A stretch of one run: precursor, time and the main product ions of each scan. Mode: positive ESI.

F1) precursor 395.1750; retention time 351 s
112.1129 950
121.1021 194
130.0494 702
137.0616 192
139.0788 216
149.0264 192
149.1324 483
156.0717 272
167.1388 209
173.1024 239
181.0877 313
194.1237 263
212.1289 999
251.1208 223
265.1452 226
267.1290 426
276.7384 221
278.2084 229
292.1794 255
293.0978 229
296.1793 292
307.1870 252
334.1910 200
337.2042 444
377.1923 268
377.2256 250
377.2764 397
378.2083 247

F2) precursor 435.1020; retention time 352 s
112.1118 311
120.0872 65
121.1013 59
123.0855 85
149.0248 246
169.0863 68
171.0055 126
207.0665 237
229.0491 999
230.0522 78
267.1420 61
267.1572 184
291.1547 69
317.2204 77
318.1399 66
346.2103 83
347.1876 75
375.2110 61
389.1964 58
399.2740 65
417.1933 74
417.2454 85
417.2738 109
417.3195 111
418.2155 55
418.2415 53
418.2861 54
418.3071 117

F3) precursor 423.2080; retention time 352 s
112.1121 999
123.0860 346
149.1052 317
209.1825 188
221.1143 235
221.1272 241
228.1347 184
251.1245 194
272.2033 335
279.1275 313
279.1584 317
335.2199 378
336.2218 233
336.2659 210
341.1968 194
361.2077 194
361.2312 191
364.1935 239
365.1909 443
378.2626 302
378.2839 275
387.3021 239
405.2073 319
405.2314 214
405.3249 221
406.2271 186
406.2559 202
406.2898 231

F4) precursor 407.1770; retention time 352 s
100.1130 488
112.0809 231
112.1124 577
114.0925 999
123.0819 521
125.0251 255
134.0969 292
161.1376 336
165.0915 226
179.1093 253
196.1763 344
205.1280 222
219.1054 214
237.1490 246
262.1632 246
263.1263 316
268.1091 287
270.1479 223
320.1960 371
347.1802 246
348.2128 272
349.2028 329
389.1853 314
389.2049 576
389.2445 273
389.2903 387
390.2296 223
390.3154 260

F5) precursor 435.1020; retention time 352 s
107.0916 94
109.0719 130
112.1128 552
121.1041 141
123.0828 342
133.1038 113
135.0774 93
139.1157 108
149.0211 160
149.0278 268
167.1526 89
169.0874 347
171.0081 268
207.0670 295
209.1275 107
209.1631 99
229.0494 999
267.1606 661
308.7286 110
333.2122 142
347.1873 117
377.2076 104
417.2255 249
417.3171 165
418.2664 122
418.2980 180
418.3209 112
418.3370 97

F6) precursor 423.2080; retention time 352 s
111.0840 251
112.1135 999
121.1060 219
123.0777 184
123.0855 254
151.1200 199
166.1261 227
217.1288 202
223.1210 208
223.1369 294
237.1015 253
251.1250 197
279.1577 290
335.2184 266
335.2300 175
341.2114 216
363.1797 202
365.1701 276
365.1954 317
405.1915 305
405.2192 727
405.3127 348
405.3386 176
406.1757 256
406.2426 189
406.2861 327
406.3105 395
406.3307 188

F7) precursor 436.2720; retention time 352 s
105.0754 120
111.0821 101
112.1130 999
113.1141 103
123.0788 130
123.0869 135
131.0853 132
133.1050 132
169.0905 206
181.1306 143
187.1547 219
265.1981 105
267.1598 573
293.1385 152
307.2048 123
325.2054 138
335.2236 165
349.2006 187
377.1946 121
378.2110 106
418.2236 128
418.2570 205
418.2953 156
418.3168 120
419.2021 194
419.2323 107
419.2501 215
419.3264 256

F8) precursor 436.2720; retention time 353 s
109.0682 129
112.1135 999
121.1031 271
123.0770 111
123.0833 225
135.1171 178
139.1144 107
145.1019 125
149.1340 136
159.1181 115
161.1284 142
163.1139 109
185.1393 130
187.1519 203
189.1721 151
203.1497 120
231.1833 141
267.1624 229
333.2660 140
349.2010 217
377.1968 177
379.1672 128
379.2107 158
419.2065 149
419.2345 219
419.2917 181
419.3279 427
436.2721 495

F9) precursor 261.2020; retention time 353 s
97.0765 999
98.0798 33
179.1545 610
180.1577 50

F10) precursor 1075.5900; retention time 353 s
323.1000 30
405.3528 107
423.3625 999
424.3656 239
441.3739 141
442.3769 41
581.3841 138
582.3882 54
599.3960 175
600.3985 61
749.4480 39
929.5098 105
930.5165 64

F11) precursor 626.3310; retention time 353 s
112.1149 999
608.3442 912

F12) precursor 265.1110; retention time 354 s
95.0893 113
99.0555 273
105.0733 91
107.0790 81
107.0907 94
109.0690 99
119.0872 148
120.0558 131
121.0282 98
121.0655 288
121.1007 86
123.0809 104
133.1033 106
134.1002 219
135.1190 99
137.0923 124
149.0248 999
165.0990 162
166.0883 163
167.0934 116
208.1139 101
222.1299 99
222.1448 168
223.1363 126
236.0895 96
249.1388 104
250.1465 167
250.1629 98

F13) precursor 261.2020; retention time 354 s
97.0765 999
98.0796 36
179.1551 648
180.1580 51

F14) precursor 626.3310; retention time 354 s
608.3517 999
609.3467 665
609.4039 730

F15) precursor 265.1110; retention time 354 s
67.0571 224
77.0422 159
93.0718 269
99.0552 386
105.0724 282
119.0601 291
121.0264 227
121.0689 208
123.0827 358
123.1188 159
135.0865 156
145.1021 285
147.0568 184
149.0226 999
149.0278 371
149.0376 224
149.1037 410
153.0764 175
161.1284 178
165.0867 283
167.0868 377
187.1175 153
196.1227 196
223.1326 322
225.0827 257
236.1376 156
236.1477 307
250.1583 178

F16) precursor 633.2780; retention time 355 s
118.0646 59
120.0824 44
146.0600 832
147.0625 30
149.0981 87
192.1388 352
193.1433 35
205.0982 73
220.1337 345
233.0928 999
234.0983 102
249.0892 77
269.1149 51
282.1126 165
295.0935 52
323.1376 31
357.1443 31
369.1455 146
396.1547 43
414.1658 294
415.1712 62
633.2829 92

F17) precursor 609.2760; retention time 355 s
118.0655 42
120.0816 124
146.0602 616
147.0654 45
151.1134 48
175.0867 45
177.1029 32
180.1396 114
182.0832 48
203.0818 999
204.0849 84
208.1335 273
226.1457 51
239.1031 54
282.1136 111
293.1288 47
327.1360 91
327.2090 38
339.1340 90
353.1873 91
384.1563 139
410.2065 30
591.2872 41

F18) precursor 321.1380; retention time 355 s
95.0836 57
107.0837 47
121.1023 45
123.0820 85
131.0825 45
161.1002 59
177.1046 50
178.1287 51
193.0862 54
218.1638 49
221.1654 49
233.1538 999
234.1583 54
239.1759 50
250.1270 48
259.1612 83
259.1750 124
261.1190 48
262.1907 62
275.1637 805
275.2606 59
276.1618 57
276.1784 101
303.1559 469
303.2460 539
304.2007 82
304.2209 76
304.2548 91

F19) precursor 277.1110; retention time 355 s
67.0570 324
85.0344 398
91.0592 293
95.0849 408
96.9950 319
106.0689 283
107.0860 539
109.0663 622
109.0991 457
119.0850 607
122.0990 432
131.0807 336
134.0674 408
135.0829 424
163.1273 450
174.1063 361
179.1607 303
189.1228 439
195.1569 501
196.1471 346
201.0516 999
218.1525 314
220.1312 350
220.1646 366
235.1744 476
241.1679 314
247.1628 288
247.2190 298

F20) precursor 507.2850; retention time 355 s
111.0821 415
112.1129 980
112.1189 729
123.0829 412
126.1305 473
140.1160 347
166.1310 347
195.1096 382
235.1000 447
249.1161 578
281.1385 358
293.1139 526
310.2226 882
335.1800 358
346.2299 452
361.1726 536
374.1766 358
378.2715 456
413.2398 442
419.8876 389
447.2932 368
448.7517 683
489.2448 714
489.2923 420
489.3172 913
489.3378 887
490.2498 492
490.3090 999

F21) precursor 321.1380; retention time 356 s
95.0601 50
95.0688 44
96.0827 38
105.0719 48
107.0862 67
119.0889 71
131.0938 48
135.0862 53
178.1553 38
192.1161 45
194.1178 37
233.1544 999
234.1625 40
251.1670 37
259.1674 185
260.1810 57
262.1949 76
263.1264 50
275.1624 529
276.1663 90
277.1808 41
278.2287 85
303.1526 232
303.1664 134
303.2457 895
304.1600 69
304.2466 75
304.2649 37

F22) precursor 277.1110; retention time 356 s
79.0567 842
81.0718 545
105.0688 527
108.0944 413
109.0655 446
109.0816 446
111.0453 487
113.0657 743
119.0854 487
123.0812 703
134.1067 545
135.0846 730
139.0125 462
142.0815 446
145.1053 858
149.1069 586
150.1002 561
151.1184 999
159.1177 516
161.0950 429
175.0118 495
178.1244 793
195.1628 755
196.1020 437
201.0498 892
219.0961 594
219.1074 446
237.1509 867

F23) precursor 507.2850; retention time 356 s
107.0937 411
112.1089 999
112.1152 744
114.0958 403
153.0951 635
161.0999 498
210.1890 393
235.1425 430
266.2186 455
267.0924 393
277.1549 418
278.7344 792
298.6826 418
325.1711 470
383.2009 754
396.2226 386
412.2267 517
425.8387 586
445.2456 421
472.2260 555
476.2577 411
489.2791 571
489.3138 676
489.3372 699
490.2586 421
490.2834 462
490.3132 792
490.3382 904

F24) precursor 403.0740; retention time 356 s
112.1122 229
114.0948 132
123.0810 194
123.0869 110
149.0264 698
171.0054 239
175.0167 331
187.0168 383
207.0685 923
229.0473 879
229.0682 413
229.1057 206
275.0703 735
287.1485 141
287.1610 250
288.1579 116
329.1153 198
329.1286 135
331.2094 999
332.2169 212
343.1494 109
347.1191 188
385.2027 109
385.2653 110
386.1967 130
386.2578 111
386.2729 154
386.2931 130

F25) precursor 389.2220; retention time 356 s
109.1009 409
112.1118 556
112.1183 392
114.0920 354
119.0841 401
121.0273 520
121.0360 408
123.0797 399
176.1450 367
208.1726 363
261.1134 477
287.1640 375
290.2186 457
302.2253 635
307.2050 602
308.2282 921
331.1503 520
349.1624 999
371.1865 334
372.1852 377
372.2567 473

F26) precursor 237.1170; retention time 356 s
67.0559 223
79.0654 199
105.0736 274
107.0859 223
108.0765 438
109.0705 188
109.0997 398
119.0858 262
119.0928 306
121.1054 491
123.0769 309
132.0814 211
134.0935 187
135.1169 191
149.1107 532
151.1279 203
154.9825 552
159.0784 219
182.1042 233
195.1021 256
196.1152 248
208.0872 191
208.1168 357
209.1136 188
209.1253 272
210.0975 235
222.1278 901
223.1374 999

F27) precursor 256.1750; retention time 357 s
91.0537 136
91.0586 52
95.0849 83
95.0933 47
119.0570 79
131.0888 128
137.0235 359
137.0326 122
143.0035 49
143.0843 54
146.0984 170
147.0472 117
155.0891 79
156.0945 49
157.1041 60
158.0995 376
160.0964 180
160.1152 71
169.1023 50
172.1118 47
175.1232 999
184.1080 57
200.1513 62
212.1439 72
213.1486 68
227.1640 73
228.1791 293
241.1806 73

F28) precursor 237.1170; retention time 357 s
83.0907 231
96.0770 236
105.0731 504
107.0652 291
107.0882 444
109.0977 287
110.1019 231
117.0767 245
119.0865 625
121.1011 250
123.0718 226
123.0808 305
125.0977 403
133.1067 222
147.1184 254
150.1176 236
159.0738 310
161.0979 243
161.1194 264
181.0889 273
182.1016 305
192.0805 222
195.1048 291
208.1196 392
209.1174 772
219.1486 264
222.1297 999
223.1443 463

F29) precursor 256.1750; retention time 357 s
91.0536 51
91.0619 62
107.0498 37
117.0301 41
119.0544 93
129.0715 52
130.0705 49
137.0198 250
137.0275 251
137.0379 89
141.0685 38
147.0472 117
149.1223 37
156.0975 87
158.0997 261
160.0942 40
160.1061 126
175.1239 999
182.0836 61
182.1065 44
184.1207 42
198.1337 51
200.1454 52
201.0813 46
212.1415 37
228.1691 86
238.1191 41
240.1824 39

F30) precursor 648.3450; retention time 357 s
631.3821 999

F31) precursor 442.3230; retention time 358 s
112.1125 999
113.1168 40
442.3277 55

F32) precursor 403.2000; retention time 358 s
109.0696 46
112.1133 72
123.0814 66
134.0957 60
149.0258 193
171.0076 45
187.1203 41
204.1371 47
207.0655 269
208.0793 50
229.0497 391
232.1742 63
303.2060 59
304.1829 50
304.1971 129
305.1891 59
313.2083 50
321.2147 68
322.2208 53
331.2108 999
332.2144 174
345.1743 44
385.1550 67
385.2243 60
385.2837 69
386.2491 43
386.2703 90
403.1943 240

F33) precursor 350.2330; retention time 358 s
83.0888 75
107.0880 78
109.1070 60
112.1083 332
112.1145 999
121.0998 133
121.1083 78
123.0802 611
123.0888 111
135.0808 66
137.0985 79
149.0970 79
181.1193 61
181.1281 96
191.0740 89
197.0833 62
221.1558 62
223.1375 67
277.1424 125
289.1821 82
291.1584 153
293.1329 135
293.1499 96
293.1704 63
332.2380 61
332.2598 83
332.3055 124
350.2333 125

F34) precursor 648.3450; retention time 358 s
123.0822 542
177.0939 426
432.2516 672
490.0287 563
585.3616 400
587.3890 436
630.4052 999
631.3259 459

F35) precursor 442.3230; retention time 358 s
112.1124 999
113.1158 48

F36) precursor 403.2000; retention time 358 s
135.0808 62
149.0225 162
149.0304 135
161.0975 51
171.0069 70
207.0632 181
207.0737 106
229.0488 363
230.0477 66
276.1987 51
304.1860 80
304.1966 89
304.2264 56
305.1918 72
313.1895 65
313.2079 122
331.2076 999
332.2135 118
345.1786 53
358.2693 63
363.1729 57
385.2608 64
385.2983 72
386.1954 55
386.2610 90
386.2887 73
386.3167 51
403.2014 353

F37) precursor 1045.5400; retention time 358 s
147.0656 47
305.0882 32
309.1190 65
319.1920 68
323.0992 32
403.3339 37
421.3475 498
422.3514 118
439.3574 319
440.3640 89
467.3174 48
507.3495 132
525.3573 999
526.3621 280
543.3688 776
544.3729 245
597.3737 43
683.3863 41
701.3923 107
702.3914 44
719.3995 52
899.4655 153
900.4765 70

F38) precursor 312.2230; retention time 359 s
79.0623 134
80.0504 332
91.0530 176
94.0670 443
95.0840 153
95.0921 125
105.0736 149
109.0694 220
109.1039 128
119.0871 149
141.1278 125
149.0992 210
152.1430 238
157.0954 141
161.1338 231
164.1438 901
166.1724 141
192.1404 205
206.1546 248
231.1552 126
267.1469 175
276.2311 999
277.2155 198
277.2358 155
294.2022 120
294.2440 669
295.2422 179
296.1938 122

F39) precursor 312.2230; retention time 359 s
68.0471 203
81.0689 476
91.0559 331
93.0706 429
95.0886 668
105.0725 325
107.0881 355
108.0931 242
109.0667 431
109.0870 324
119.0854 268
121.1016 266
123.1208 245
133.1035 234
145.0992 224
152.1446 374
161.0979 268
164.1448 905
169.1088 329
206.1570 196
231.1458 261
253.1725 224
276.2287 522
276.2398 440
277.1807 210
277.2365 559
294.2454 999
312.2246 263

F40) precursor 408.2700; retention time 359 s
112.1106 260
112.1175 272
123.0833 212
233.1854 261
233.1956 362
234.1861 78
251.1350 95
255.1294 91
261.1861 999
262.1936 186
272.1958 103
273.1834 216
273.1978 75
290.2031 248
290.2143 973
291.2030 175
291.2228 160
308.2235 405
326.2381 234
327.2332 139
347.2246 212
349.2039 137
351.1792 397
390.2632 83
390.2929 112
390.3127 91
391.1838 123
391.3043 140

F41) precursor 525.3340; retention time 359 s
109.1050 278
121.1025 379
123.0829 196
133.1005 307
133.1078 212
135.1195 300
145.0975 200
149.1343 222
159.1180 432
177.1637 268
187.1530 420
189.1651 906
191.1789 339
201.1594 259
201.1683 304
203.1817 225
215.1772 406
215.1870 334
217.1972 196
325.2380 208
403.3390 454
421.3486 415
421.3746 212
507.3358 209
507.3557 226
508.2743 211
508.3629 411
525.3351 999

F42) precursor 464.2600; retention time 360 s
112.1115 367
112.1205 357
123.0778 255
123.0852 492
137.0409 412
137.0494 999
163.1138 195
165.0533 315
191.1237 191
191.1546 215
196.1416 199
212.1264 218
217.1287 257
229.1621 202
248.1898 315
280.2186 239
377.2325 299
389.2389 194
407.1905 222
407.2066 208
421.2680 205
446.2602 376
446.2986 467
447.2174 263
447.2397 566
447.2973 230
447.3232 220
450.2868 194

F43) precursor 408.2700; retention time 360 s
112.1136 323
112.1202 127
123.0797 89
161.0987 86
177.1026 85
233.1912 395
237.1149 82
244.2112 83
261.1865 569
265.1502 80
272.1989 140
272.2099 111
273.1945 92
290.2117 999
291.2056 113
291.2196 114
308.2263 548
326.2325 98
337.1636 193
349.1960 98
351.1837 272
390.2303 85
390.2726 114
390.2971 173
391.1749 114
391.2171 120
391.2715 87
391.3015 91

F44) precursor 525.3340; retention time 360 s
95.0866 447
112.1129 431
119.0885 334
123.0821 546
131.0966 337
145.0999 437
147.1227 318
172.1446 406
173.1302 371
187.1532 366
189.1633 999
190.1671 424
201.1652 846
203.1802 675
213.1660 340
215.1835 588
255.2093 337
281.2328 493
345.1778 308
365.2827 307
421.3409 518
421.3588 316
448.2641 321
467.2718 447
507.3461 852
508.3000 555
508.3307 322
508.3607 401

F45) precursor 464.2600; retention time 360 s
112.1090 216
112.1188 412
114.0919 186
123.0810 230
123.1015 155
137.0480 999
155.1351 220
165.0537 444
229.1603 170
231.1494 160
237.1171 196
278.1444 157
292.2325 181
347.1681 190
347.2669 235
351.2129 186
353.2377 214
353.2538 224
377.1672 244
405.2384 194
407.2159 324
446.2796 406
446.3070 223
446.3362 212
447.2155 186
447.2453 288
447.2690 192
447.3204 355

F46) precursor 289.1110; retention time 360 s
105.0722 998
107.0929 687
108.0794 704
109.0644 980
111.0468 542
117.0494 533
119.0884 723
121.0976 599
133.0958 907
135.0781 794
150.0980 571
156.0904 513
159.1201 732
160.0747 609
161.0914 609
163.0735 790
163.0919 542
173.1369 701
187.1113 609
191.1120 580
200.1147 621
201.1289 542
229.1723 588
230.1531 859
243.1101 885
244.2059 999
272.1626 751
272.2146 618

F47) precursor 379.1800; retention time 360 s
105.0735 103
109.1017 134
112.1144 262
123.0787 148
137.1033 205
175.1147 102
205.1240 160
207.0666 118
233.1202 113
235.1327 999
251.1225 202
266.1449 106
273.1889 277
275.1727 123
291.1464 138
291.1926 375
307.1014 115
317.2127 202
319.1545 154
321.1722 238
337.2173 149
343.1942 123
361.1972 332
361.2813 119
362.2094 113
362.2835 110
362.2999 103
379.1774 990

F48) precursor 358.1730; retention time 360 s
107.0502 32
112.1150 34
135.0819 193
153.0566 63
229.0871 42
247.0973 999
248.1039 76
276.1214 106
276.1349 68
277.1968 45

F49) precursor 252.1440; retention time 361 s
80.0567 49
83.0880 58
122.1185 65
124.0808 39
141.0544 109
182.0717 45
194.1001 39
194.1089 38
196.1145 115
208.1143 55
209.1200 91
210.1268 161
222.1283 255
222.1386 185
223.1333 356
234.1673 46
236.1452 999
237.1523 805
238.1524 87
250.1600 43

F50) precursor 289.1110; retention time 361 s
81.0682 313
105.0684 603
107.0913 408
109.1024 461
117.0701 343
119.0855 535
135.1084 331
141.0681 420
145.1018 485
146.0957 391
149.0680 331
157.1077 461
159.1170 370
163.0516 414
163.0827 343
163.1145 485
174.1317 426
177.1333 723
178.0983 355
203.0785 355
208.1360 999
227.1458 355
228.1022 378
229.1579 396
232.1193 372
232.1739 461
244.1020 360
272.1745 609

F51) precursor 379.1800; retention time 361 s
112.1142 346
113.0589 98
135.0776 106
139.0846 117
147.1225 96
208.0742 138
235.1284 571
235.1470 98
236.1361 135
238.1328 113
251.1308 213
265.1189 111
273.1819 131
291.1878 166
291.2033 138
298.1444 118
317.2077 126
319.1549 181
319.1898 129
321.1652 238
333.1667 188
335.2238 139
343.1940 143
361.1521 111
361.1881 153
361.2026 128
361.2875 354
379.1794 999

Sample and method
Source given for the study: cover crops
Preparation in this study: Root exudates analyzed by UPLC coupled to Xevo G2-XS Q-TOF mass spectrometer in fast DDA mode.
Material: root exudate
Data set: CoverCrop RootExudates LCMS/MS DDA
